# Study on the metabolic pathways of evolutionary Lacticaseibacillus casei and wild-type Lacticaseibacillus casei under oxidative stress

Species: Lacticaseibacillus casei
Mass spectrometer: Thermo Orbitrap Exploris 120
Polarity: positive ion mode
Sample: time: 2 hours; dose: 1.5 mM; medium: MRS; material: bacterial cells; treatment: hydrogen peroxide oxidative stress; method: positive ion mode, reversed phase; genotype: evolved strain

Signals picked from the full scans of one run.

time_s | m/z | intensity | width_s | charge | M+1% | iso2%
232 | 722.0930 | 4.0e6 | 2 | 1 | 37 | -
232 | 736.7687 | 3.5e6 | 2 | 3 | 107 | -
232 | 708.0863 | 2.1e6 | 2 | - | - | -
232 | 413.2565 | 9.3e6 | 2 | 2 | 32 | -
232 | 421.7697 | 7.8e6 | 2 | 2 | 29 | -
232 | 559.3318 | 5.7e6 | 4 | 2 | 52 | -
232 | 566.8379 | 4.1e6 | 3 | - | - | -
232 | 86.9420 | 2.3e6 | 2 | - | - | -
232 | 85.0501 | 2.3e6 | 2 | - | - | -
232 | 392.7482 | 2.1e6 | 6 | - | - | -
232 | 776.9433 | 2.1e6 | 2 | - | - | -
232 | 73.5992 | 2.0e6 | 2 | - | - | -
232 | 673.3801 | 1.9e6 | 2 | - | - | -
232 | 527.6607 | 9.1e6 | 3 | 3 | 79 | -
232 | 533.3405 | 8.4e6 | 2 | 2 | 43 | -
232 | 524.8272 | 6.3e6 | 2 | - | - | -
232 | 512.9853 | 5.8e6 | 4 | 3 | 99 | -
232 | 529.3126 | 2.5e6 | 3 | 3 | 75 | -
232 | 706.0739 | 2.0e6 | 3 | - | - | -
232 | 521.9851 | 9.2e6 | 3 | 3 | 70 | -
232 | 581.3433 | 5.5e6 | 2 | 2 | 67 | -
232 | 681.8945 | 4.3e6 | 3 | 2 | 97 | -
232 | 516.8151 | 3.9e6 | 3 | - | - | -
232 | 691.3985 | 2.7e6 | 3 | - | - | -
232 | 766.7889 | 2.5e6 | 2 | 3 | 79 | -
232 | 537.6642 | 2.2e6 | 2 | - | - | -
232 | 401.2617 | 2.0e6 | 7 | - | - | -
233 | 817.9871 | 1.4e7 | 2 | 2 | 78 | -
233 | 555.3537 | 6.4e6 | 2 | 2 | 68 | -
233 | 806.9645 | 6.3e6 | 3 | 2 | 77 | -
233 | 435.2700 | 5.0e6 | 2 | 2 | 54 | -
233 | 703.9078 | 4.7e6 | 3 | 2 | 75 | -
233 | 477.2787 | 3.8e6 | 2 | 2 | 73 | -
233 | 485.7933 | 3.6e6 | 2 | - | - | -
233 | 582.2196 | 3.5e6 | 3 | - | - | -
233 | 751.7790 | 3.3e6 | 2 | - | - | -
233 | 785.9547 | 3.2e6 | 4 | - | - | -
233 | 597.3643 | 3.0e6 | 2 | - | - | -
233 | 766.1195 | 2.8e6 | 2 | 1 | 71 | -
233 | 542.3362 | 1.3e7 | 3 | 3 | 82 | -
233 | 536.6606 | 8.2e6 | 3 | 3 | 117 | -
233 | 452.2958 | 6.2e6 | 2 | 2 | 37 | -
233 | 546.8405 | 6.1e6 | 2 | - | - | -
233 | 443.7831 | 5.4e6 | 2 | 2 | 36 | -
233 | 828.9780 | 4.8e6 | 2 | 2 | 81 | -
233 | 471.2798 | 3.8e6 | 3 | 3 | 75 | -
233 | 795.4707 | 3.4e6 | 4 | 3 | 75 | -
233 | 598.3728 | 3.1e6 | 3 | 2 | 59 | -
233 | 780.7948 | 3.0e6 | 2 | 3 | 122 | -
233 | 580.3368 | 2.5e6 | 2 | - | - | -
233 | 588.8513 | 2.3e6 | 2 | - | - | -
233 | 538.6451 | 1.9e6 | 1 | - | - | -
233 | 545.6606 | 1.4e7 | 3 | 3 | 83 | -
233 | 551.3361 | 1.1e7 | 2 | 3 | 90 | -
233 | 840.0004 | 8.0e6 | 2 | 2 | 85 | -
233 | 543.9880 | 3.0e6 | 4 | 3 | 88 | -
234 | 571.6869 | 1.4e7 | 3 | 3 | 95 | -
234 | 831.4873 | 1.0e7 | 3 | 2 | 95 | -
234 | 566.0114 | 8.4e6 | 3 | 3 | 90 | -
234 | 603.3586 | 5.4e6 | 4 | 2 | 86 | -
234 | 538.3306 | 4.3e6 | 3 | 2 | 66 | -
234 | 558.6636 | 3.6e6 | 2 | 3 | 78 | -
234 | 560.8422 | 2.6e6 | 3 | - | - | -
234 | 611.8714 | 2.3e6 | 1 | - | - | -
234 | 736.9429 | 1.3e7 | 3 | 2 | 88 | -
234 | 577.3668 | 6.6e6 | 2 | 2 | 64 | -
234 | 625.3699 | 5.7e6 | 2 | 2 | 65 | -
234 | 83.0604 | 4.7e6 | 55 | - | - | -
234 | 725.9208 | 4.6e6 | 3 | 2 | 84 | -
234 | 474.3091 | 4.6e6 | 2 | 2 | 47 | -
234 | 620.3864 | 4.4e6 | 3 | 2 | 65 | -
234 | 568.8537 | 4.1e6 | 2 | - | - | -
234 | 573.3385 | 3.6e6 | 3 | 3 | 91 | -
234 | 465.7963 | 3.5e6 | 2 | - | - | -
234 | 499.2928 | 3.0e6 | 2 | - | - | -
234 | 850.9892 | 3.0e6 | 3 | 2 | 99 | -
234 | 457.2833 | 2.9e6 | 2 | - | - | -
234 | 507.8064 | 2.7e6 | 2 | - | - | -
234 | 825.1557 | 2.6e6 | 2 | - | - | -
234 | 465.2856 | 2.5e6 | 5 | - | - | -
234 | 423.2749 | 1.9e6 | 6 | - | - | -
234 | 870.5265 | 1.4e7 | 3 | 2 | 76 | -
234 | 575.0115 | 9.2e6 | 3 | 3 | 107 | -
234 | 580.6868 | 9.1e6 | 2 | 3 | 66 | -
234 | 284.1392 | 8.6e6 | 2 | 1 | 21 | -
234 | 892.5398 | 7.3e6 | 3 | 2 | 93 | -
234 | 853.5003 | 6.8e6 | 3 | 2 | 79 | -
234 | 485.9553 | 5.8e6 | 3 | 3 | 96 | -
234 | 642.3997 | 5.8e6 | 3 | 2 | 58 | -
234 | 747.9341 | 4.9e6 | 3 | 2 | 91 | -
234 | 862.0135 | 4.8e6 | 3 | 2 | 103 | -
234 | 875.5141 | 3.6e6 | 3 | 2 | 80 | -
234 | 491.6308 | 2.9e6 | 3 | 3 | 84 | -
234 | 588.0137 | 2.4e6 | 3 | 3 | 123 | -
234 | 884.0274 | 2.2e6 | 3 | - | - | -
234 | 581.6926 | 2.0e6 | 2 | - | - | -
234 | 750.4426 | 1.3e7 | 3 | 2 | 85 | -
234 | 758.9559 | 8.9e6 | 3 | 2 | 79 | -
234 | 889.4817 | 7.9e6 | 3 | 1 | 51 | 17
234 | 589.6868 | 6.8e6 | 3 | 3 | 86 | -
234 | 502.9819 | 2.5e6 | 3 | - | - | -
235 | 584.0111 | 1.5e7 | 2 | 3 | 82 | -
235 | 601.0379 | 9.8e6 | 3 | 3 | 98 | -
235 | 500.6308 | 7.9e6 | 3 | 3 | 82 | -
235 | 506.3062 | 3.9e6 | 3 | 3 | 88 | -
235 | 769.9471 | 3.5e6 | 3 | 2 | 83 | -
235 | 655.8942 | 3.2e6 | 2 | 2 | 63 | -
235 | 590.8667 | 2.6e6 | 2 | - | - | -
235 | 611.8561 | 2.0e6 | 3 | - | - | -
235 | 515.3062 | 9.6e6 | 3 | 3 | 74 | -
235 | 772.4561 | 8.7e6 | 3 | 2 | 77 | -
235 | 664.4125 | 6.7e6 | 3 | 2 | 66 | -
235 | 780.9689 | 5.9e6 | 3 | 2 | 77 | -
235 | 647.3852 | 5.7e6 | 3 | 2 | 73 | -
235 | 604.3633 | 5.5e6 | 3 | 3 | 78 | -
235 | 595.3624 | 4.3e6 | 4 | 3 | 146 | -
235 | 517.6572 | 3.7e6 | 3 | 3 | 76 | -
235 | 610.0375 | 3.6e6 | 3 | 3 | 106 | -
235 | 884.5320 | 3.4e6 | 3 | 2 | 53 | -
235 | 599.3809 | 3.2e6 | 2 | 2 | 78 | -
235 | 582.3538 | 3.1e6 | 2 | - | - | -
235 | 768.9739 | 2.8e6 | 3 | - | - | -
235 | 496.3220 | 2.8e6 | 3 | - | - | -
235 | 479.2971 | 2.4e6 | 2 | - | - | -
235 | 603.0240 | 2.2e6 | 3 | - | - | -
235 | 487.8093 | 2.2e6 | 2 | 2 | 80 | -
235 | 511.9818 | 2.2e6 | 3 | 3 | 70 | -
235 | 598.6866 | 9.7e6 | 3 | 3 | 84 | -
235 | 615.7132 | 8.6e6 | 3 | 3 | 91 | -
235 | 532.3325 | 5.9e6 | 3 | 3 | 73 | -
235 | 914.5528 | 5.2e6 | 3 | 2 | 76 | -
235 | 520.9818 | 4.3e6 | 3 | 3 | 81 | -
235 | 619.0380 | 3.8e6 | 2 | - | - | -
235 | 677.9080 | 3.2e6 | 2 | 2 | 66 | -
235 | 526.6573 | 3.2e6 | 3 | 3 | 75 | -
235 | 624.7132 | 2.6e6 | 3 | 3 | 116 | -
235 | 791.9593 | 2.3e6 | 2 | 2 | 98 | -
235 | 612.8810 | 2.3e6 | 1 | - | - | -
235 | 628.8846 | 2.2e6 | 7 | - | - | -
235 | 897.5278 | 2.0e6 | 3 | 2 | 104 | -
236 | 811.4953 | 1.4e7 | 2 | 2 | 64 | -
236 | 686.4258 | 7.5e6 | 3 | 2 | 74 | -
236 | 630.3896 | 6.3e6 | 3 | 3 | 87 | -
236 | 794.4689 | 5.8e6 | 3 | 2 | 75 | -
236 | 669.3970 | 4.8e6 | 3 | 2 | 68 | -
236 | 802.9820 | 3.4e6 | 3 | 2 | 95 | -
236 | 621.3929 | 2.8e6 | 3 | 2 | 76 | -
236 | 936.5659 | 2.6e6 | 3 | 2 | 119 | -
236 | 518.3361 | 2.3e6 | 2 | - | - | -
236 | 673.4130 | 2.2e6 | 5 | - | - | -
236 | 218.2114 | 2.1e6 | 2 | - | - | -
236 | 529.9815 | 8.5e6 | 3 | 3 | 87 | -
236 | 547.0083 | 7.6e6 | 3 | 3 | 74 | -
236 | 613.3590 | 5.6e6 | 3 | 3 | 94 | -
236 | 628.0376 | 4.3e6 | 3 | 1 | 25 | -
236 | 691.4115 | 4.3e6 | 3 | 2 | 75 | -
236 | 535.6571 | 4.1e6 | 3 | 3 | 74 | -
236 | 699.9167 | 3.1e6 | 3 | 2 | 46 | -
236 | 648.3885 | 2.6e6 | 4 | - | - | -
236 | 825.9580 | 2.4e6 | 1 | 2 | 75 | -
236 | 824.9956 | 2.2e6 | 3 | 2 | 118 | -
236 | 643.4089 | 2.1e6 | 2 | 2 | 64 | -
236 | 639.3896 | 2.0e6 | 3 | 3 | 96 | -
236 | 708.4382 | 7.2e6 | 3 | 2 | 73 | -
236 | 544.6571 | 6.7e6 | 3 | 3 | 97 | -
236 | 645.0643 | 4.4e6 | 3 | 3 | 93 | -
236 | 628.3797 | 4.2e6 | 5 | - | - | -
236 | 816.4831 | 2.8e6 | 3 | 2 | 95 | -
236 | 541.3322 | 2.6e6 | 3 | 3 | 96 | -
236 | 556.0082 | 2.4e6 | 3 | 3 | 82 | -
236 | 833.5089 | 6.7e6 | 3 | 2 | 83 | -
236 | 561.6835 | 5.8e6 | 3 | 3 | 98 | -
236 | 336.2099 | 5.7e6 | 2 | 2 | 42 | -
236 | 855.5213 | 4.5e6 | 3 | 2 | 77 | -
236 | 550.3330 | 3.0e6 | 3 | 3 | 68 | -
236 | 659.7401 | 2.7e6 | 3 | 3 | 98 | -
236 | 565.0083 | 2.4e6 | 3 | 3 | 79 | -
236 | 642.7126 | 2.1e6 | 4 | 3 | 96 | -
237 | 671.4136 | 7.5e6 | 3 | - | - | -
237 | 559.6670 | 4.0e6 | 3 | - | - | -
237 | 612.3549 | 2.8e6 | 2 | 2 | 59 | -
237 | 591.7032 | 2.2e6 | 3 | - | - | -
237 | 356.2180 | 2.2e6 | 4 | - | - | -
237 | 560.0011 | 2.0e6 | 2 | - | - | -
237 | 730.4519 | 6.2e6 | 3 | 2 | 73 | -
237 | 576.3593 | 4.9e6 | 3 | 3 | 78 | -
237 | 574.0079 | 3.3e6 | 3 | 3 | 95 | -
237 | 713.4249 | 3.2e6 | 3 | 2 | 80 | -
237 | 752.4643 | 6.1e6 | 3 | 2 | 68 | -
237 | 591.0346 | 3.7e6 | 3 | 3 | 116 | -
237 | 735.4382 | 2.8e6 | 3 | 2 | 59 | -
237 | 877.5353 | 2.5e6 | 3 | 2 | 110 | -
237 | 111.0202 | 1.4e7 | 9 | - | - | -
237 | 588.6834 | 2.6e6 | 4 | 3 | 83 | -
237 | 717.4382 | 2.2e6 | 5 | - | - | -
237 | 677.8972 | 2.0e6 | 2 | - | - | -
237 | 757.4527 | 1.9e6 | 4 | 2 | 58 | -
238 | 774.4777 | 4.1e6 | 3 | 2 | 70 | -
238 | 605.7102 | 3.4e6 | 2 | 3 | 83 | -
238 | 711.4088 | 2.0e6 | 3 | 2 | 86 | -
238 | 243.0877 | 2.3e6 | 2 | - | - | -
238 | 796.4905 | 2.8e6 | 3 | 2 | 78 | -
239 | 501.7867 | 2.6e6 | 2 | 2 | 56 | -
240 | 526.2713 | 2.4e6 | 2 | 2 | 64 | -
243 | 163.1329 | 1.2e7 | 3 | 1 | 8 | -
243 | 185.1148 | 3.1e6 | 3 | - | - | -
243 | 107.0703 | 2.9e6 | 2 | - | - | -
243 | 798.3926 | 2.5e6 | 2 | 1 | 47 | 12
244 | 146.0601 | 2.8e6 | 2 | 1 | 10 | -
244 | 81.5206 | 2.6e6 | 51 | - | - | -
245 | 300.1447 | 2.2e6 | 2 | 1 | 14 | -
246 | 643.8478 | 5.2e6 | 2 | 2 | 74 | -
247 | 747.3721 | 2.0e6 | 3 | 1 | 46 | 13
248 | 102.0338 | 2.2e6 | 20 | - | - | -
249 | 118.0863 | 9.6e6 | 8 | - | - | -
249 | 90.5069 | 5.6e6 | 16 | - | - | -
249 | 227.1753 | 2.5e6 | 47 | 1 | 14 | -
250 | 112.0179 | 9.6e6 | 15 | - | - | -
250 | 88.0757 | 5.0e6 | 78 | - | - | -
250 | 183.0781 | 2.9e6 | 2 | 1 | 7 | -
251 | 90.5069 | 5.7e6 | 1 | - | - | -
251 | 90.0550 | 2.0e6 | 2 | - | - | -
252 | 285.0757 | 1.3e7 | 2 | 1 | 18 | 2
252 | 90.0550 | 1.9e6 | 5 | - | - | -
253 | 329.2547 | 2.8e6 | 2 | 1 | 14 | -
253 | 171.1492 | 2.0e6 | 3 | 1 | 14 | -
254 | 219.1743 | 2.0e6 | 2 | 1 | 16 | -
254 | 118.0862 | 9.3e6 | 10 | - | - | -
256 | 90.5069 | 6.2e6 | 5 | - | - | -
256 | 224.1280 | 3.8e6 | 49 | - | - | -
257 | 102.0338 | 2.3e6 | 1 | - | - | -
258 | 90.5069 | 7.2e6 | 2 | - | - | -
258 | 91.5046 | 2.7e6 | 21 | - | - | -
258 | 99.5122 | 3.2e6 | 18 | - | - | -
258 | 83.0604 | 3.1e6 | 5 | - | - | -
258 | 102.0338 | 2.3e6 | 3 | - | - | -
258 | 136.0757 | 4.0e6 | 2 | 1 | 9 | -
259 | 309.0870 | 2.8e6 | 2 | 1 | 20 | -
260 | 262.2376 | 3.6e6 | 2 | 1 | 16 | -
262 | 90.5069 | 7.8e6 | 2 | - | - | -
262 | 99.5122 | 3.4e6 | 3 | - | - | -
262 | 269.1358 | 3.7e6 | 3 | 1 | 14 | -
262 | 247.1539 | 1.9e6 | 3 | 1 | 16 | -
263 | 102.0338 | 2.3e6 | 6 | - | - | -
263 | 113.0167 | 2.3e6 | 17 | - | - | -
263 | 90.5069 | 8.7e6 | 2 | - | - | -
263 | 90.0550 | 2.1e6 | 4 | - | - | -
263 | 136.0757 | 7.9e6 | 2 | 1 | 9 | -
263 | 91.5046 | 3.4e6 | 5 | - | - | -
265 | 90.5069 | 8.6e6 | 2 | - | - | -
266 | 90.5069 | 9.2e6 | 1 | - | - | -
266 | 102.0338 | 2.2e6 | 5 | - | - | -
267 | 118.0862 | 9.4e6 | 5 | 1 | 6 | -
267 | 244.1906 | 8.2e6 | 2 | 1 | 15 | 1
267 | 226.1800 | 7.9e6 | 2 | 1 | 15 | -
267 | 90.0549 | 2.0e6 | 3 | - | - | -
267 | 91.5046 | 3.8e6 | 5 | - | - | -
268 | 90.5069 | 9.9e6 | 4 | - | - | -
268 | 173.1648 | 2.5e6 | 2 | 1 | 10 | -
269 | 295.2267 | 2.5e6 | 3 | 1 | 19 | -
269 | 88.0757 | 4.6e6 | 7 | - | - | -
269 | 90.0549 | 2.1e6 | 10 | - | - | -
271 | 90.5069 | 1.1e7 | 1 | - | - | -
271 | 91.5046 | 3.9e6 | 2 | - | - | -
271 | 113.0166 | 2.5e6 | 8 | - | - | -
272 | 102.0338 | 2.0e6 | 3 | - | - | -
272 | 357.2860 | 4.1e6 | 2 | 1 | 19 | -
273 | 90.5069 | 1.1e7 | 2 | - | - | -
273 | 91.5046 | 4.4e6 | 2 | - | - | -
274 | 102.0338 | 2.0e6 | 2 | - | - | -
274 | 113.0166 | 3.1e6 | 2 | - | - | -
275 | 91.5046 | 4.2e6 | 2 | - | - | -
276 | 943.5263 | 5.1e6 | 3 | 1 | 52 | 19
276 | 118.0862 | 9.0e6 | 9 | - | - | -
276 | 90.5069 | 1.2e7 | 3 | - | - | -
277 | 91.5046 | 4.8e6 | 2 | - | - | -
277 | 163.0389 | 7.8e6 | 3 | 1 | 11 | -
277 | 195.0650 | 3.0e6 | 2 | 1 | 9 | -
278 | 232.1330 | 6.7e6 | 9 | - | - | -
278 | 91.5046 | 4.8e6 | 1 | - | - | -
278 | 255.0762 | 3.2e6 | 2 | 1 | 17 | -
278 | 102.0338 | 2.0e6 | 3 | - | - | -
278 | 88.0757 | 4.5e6 | 7 | - | - | -
279 | 118.0862 | 7.6e6 | 5 | - | - | -
279 | 81.5205 | 2.2e6 | 5 | - | - | -
279 | 90.0549 | 2.1e6 | 3 | - | - | -
279 | 113.0166 | 3.5e6 | 2 | - | - | -
279 | 378.3213 | 3.0e6 | 3 | 1 | 19 | -
280 | 83.0604 | 3.8e6 | 23 | 1 | 6 | -
280 | 91.5046 | 5.1e6 | 3 | - | - | -
280 | 362.3263 | 4.4e6 | 2 | 1 | 20 | 3
280 | 101.0709 | 2.3e6 | 32 | - | - | -
280 | 100.5099 | 2.2e6 | 5 | - | - | -
280 | 112.5198 | 2.2e6 | 3 | - | - | -
281 | 913.5148 | 2.0e6 | 2 | 1 | 56 | 18
282 | 288.2542 | 2.9e6 | 2 | 1 | 18 | -
282 | 102.0338 | 2.0e6 | 10 | - | - | -
282 | 100.5099 | 2.0e6 | 1 | - | - | -
282 | 90.5069 | 1.3e7 | 1 | - | - | -
282 | 90.0549 | 2.1e6 | 3 | - | - | -
282 | 190.1225 | 7.9e6 | 2 | 1 | 12 | -
282 | 101.0712 | 2.3e6 | 2 | - | - | -
283 | 83.0604 | 3.4e6 | 1 | - | - | -
283 | 272.2582 | 2.9e6 | 2 | 1 | 20 | -
283 | 89.5067 | 2.0e6 | 2 | - | - | -
284 | 90.5069 | 1.3e7 | 1 | - | - | -
284 | 118.0862 | 7.3e6 | 2 | - | - | -
284 | 91.5046 | 5.2e6 | 1 | - | - | -
284 | 99.5123 | 4.7e6 | 2 | - | - | -
284 | 83.0603 | 3.9e6 | 2 | - | - | -
285 | 332.3156 | 3.8e6 | 2 | 1 | 24 | -
285 | 112.5198 | 2.4e6 | 3 | - | - | -
285 | 90.5068 | 1.3e7 | 3 | - | - | -
285 | 99.5121 | 6.0e6 | 4 | - | - | -
285 | 91.5046 | 5.5e6 | 3 | - | - | -
285 | 199.1803 | 2.2e6 | 2 | 1 | 16 | -
285 | 90.0549 | 2.4e6 | 6 | - | - | -
286 | 373.2736 | 2.7e6 | 2 | 1 | 34 | -
286 | 223.0963 | 5.7e6 | 2 | 1 | 12 | -
286 | 149.0232 | 4.8e6 | 2 | 1 | 8 | -
286 | 101.0709 | 2.5e6 | 3 | - | - | -
286 | 83.0603 | 3.6e6 | 1 | - | - | -
287 | 184.9854 | 6.9e6 | 78 | - | - | -
287 | 90.5069 | 1.5e7 | 3 | - | - | -
287 | 88.0756 | 4.3e6 | 5 | - | - | -
287 | 91.5046 | 6.0e6 | 3 | - | - | -
287 | 83.0604 | 3.7e6 | 10 | - | - | -
287 | 186.9809 | 2.7e6 | 78 | - | - | -
287 | 288.3166 | 2.0e6 | 3 | - | - | -
288 | 228.1956 | 6.2e6 | 4 | 1 | 14 | -
288 | 288.3059 | 5.2e6 | 2 | 1 | 15 | -
288 | 288.2680 | 4.5e6 | 3 | - | - | -
288 | 238.1257 | 2.5e6 | 2 | 1 | 14 | -
288 | 131.5334 | 6.9e6 | 18 | - | - | -
288 | 288.3105 | 4.5e6 | 2 | - | - | -
288 | 288.2619 | 2.2e6 | 1 | - | - | -
289 | 286.2739 | 3.7e6 | 3 | 1 | 20 | -
289 | 332.3158 | 1.1e7 | 2 | 1 | 21 | 3
289 | 100.5099 | 2.7e6 | 7 | - | - | -
290 | 112.5198 | 2.2e6 | 3 | - | - | -
290 | 90.5069 | 1.4e7 | 2 | - | - | -
290 | 279.0932 | 2.9e6 | 2 | 1 | 19 | -
290 | 385.3172 | 3.7e6 | 2 | 1 | 21 | -
291 | 91.5046 | 5.6e6 | 3 | - | - | -
291 | 302.2689 | 1.9e6 | 2 | 1 | 20 | -
291 | 118.0862 | 7.4e6 | 7 | - | - | -
291 | 113.0167 | 3.8e6 | 3 | - | - | -
292 | 91.5046 | 6.0e6 | 3 | - | - | -
292 | 99.5122 | 5.8e6 | 12 | - | - | -
292 | 198.1851 | 8.5e6 | 2 | 1 | 13 | -
292 | 90.0549 | 2.1e6 | 5 | - | - | -
292 | 100.5099 | 2.1e6 | 4 | - | - | -
292 | 286.2740 | 1.3e7 | 2 | 1 | 18 | -
293 | 258.2790 | 2.0e6 | 2 | 1 | 16 | -
294 | 223.0635 | 1.9e6 | 2 | - | - | -
294 | 113.0169 | 3.4e6 | 2 | - | - | -
295 | 302.2689 | 2.9e6 | 3 | 1 | 19 | -
295 | 91.5046 | 6.2e6 | 1 | - | - | -
295 | 112.5198 | 2.2e6 | 4 | - | - | -
295 | 100.5099 | 2.1e6 | 4 | - | - | -
295 | 197.0480 | 2.2e6 | 2 | 2 | 16 | -
296 | 214.0895 | 9.6e6 | 3 | 1 | 10 | 5
296 | 158.1539 | 6.6e6 | 2 | 1 | 9 | -
296 | 225.1960 | 2.5e6 | 2 | 1 | 18 | -
297 | 279.2317 | 1.2e7 | 4 | 1 | 19 | 2
297 | 113.0166 | 4.3e6 | 3 | - | - | -
297 | 90.0549 | 2.2e6 | 2 | - | - | -
298 | 211.0864 | 5.2e6 | 2 | 1 | 15 | -
298 | 83.0604 | 3.0e6 | 2 | - | - | -
298 | 357.2786 | 2.5e6 | 2 | 1 | 26 | -
298 | 112.5198 | 2.4e6 | 2 | - | - | -
298 | 346.3315 | 2.6e6 | 2 | 1 | 24 | -
299 | 297.2423 | 1.1e7 | 4 | 1 | 19 | 2
299 | 318.3002 | 9.8e6 | 2 | 1 | 20 | 3
299 | 258.2790 | 2.8e6 | 2 | 1 | 16 | -
299 | 302.2690 | 2.5e6 | 2 | - | - | -
299 | 90.0549 | 2.1e6 | 3 | - | - | -
300 | 112.5198 | 2.2e6 | 3 | - | - | -
302 | 112.5198 | 2.2e6 | 1 | - | - | -
302 | 99.5122 | 5.7e6 | 4 | - | - | -
303 | 91.5046 | 6.2e6 | 4 | - | - | -
303 | 113.0166 | 4.5e6 | 5 | - | - | -
303 | 100.5099 | 2.4e6 | 3 | - | - | -
303 | 360.3470 | 2.1e6 | 2 | 1 | 23 | -
303 | 94.0450 | 4.8e6 | 1 | - | - | -
303 | 98.5120 | 4.7e6 | 1 | - | - | -
303 | 182.9850 | 3.3e6 | 1 | - | - | -
303 | 109.5216 | 2.3e6 | 2 | - | - | -
303 | 110.5219 | 2.0e6 | 1 | - | - | -
304 | 111.5218 | 7.4e6 | 82 | - | - | -
304 | 172.1695 | 5.3e6 | 2 | 1 | 13 | -
304 | 83.0604 | 3.8e6 | 6 | - | - | -
304 | 90.0549 | 1.9e6 | 1 | - | - | -
304 | 277.2160 | 2.2e6 | 4 | 1 | 22 | -
304 | 313.2374 | 2.2e6 | 2 | 1 | 26 | -
304 | 295.2268 | 2.0e6 | 6 | 1 | 21 | -
305 | 83.0604 | 3.1e6 | 4 | - | - | -
306 | 89.5067 | 8.9e6 | 3 | - | - | -
306 | 100.5099 | 2.4e6 | 4 | - | - | -
306 | 91.5046 | 6.3e6 | 4 | - | - | -
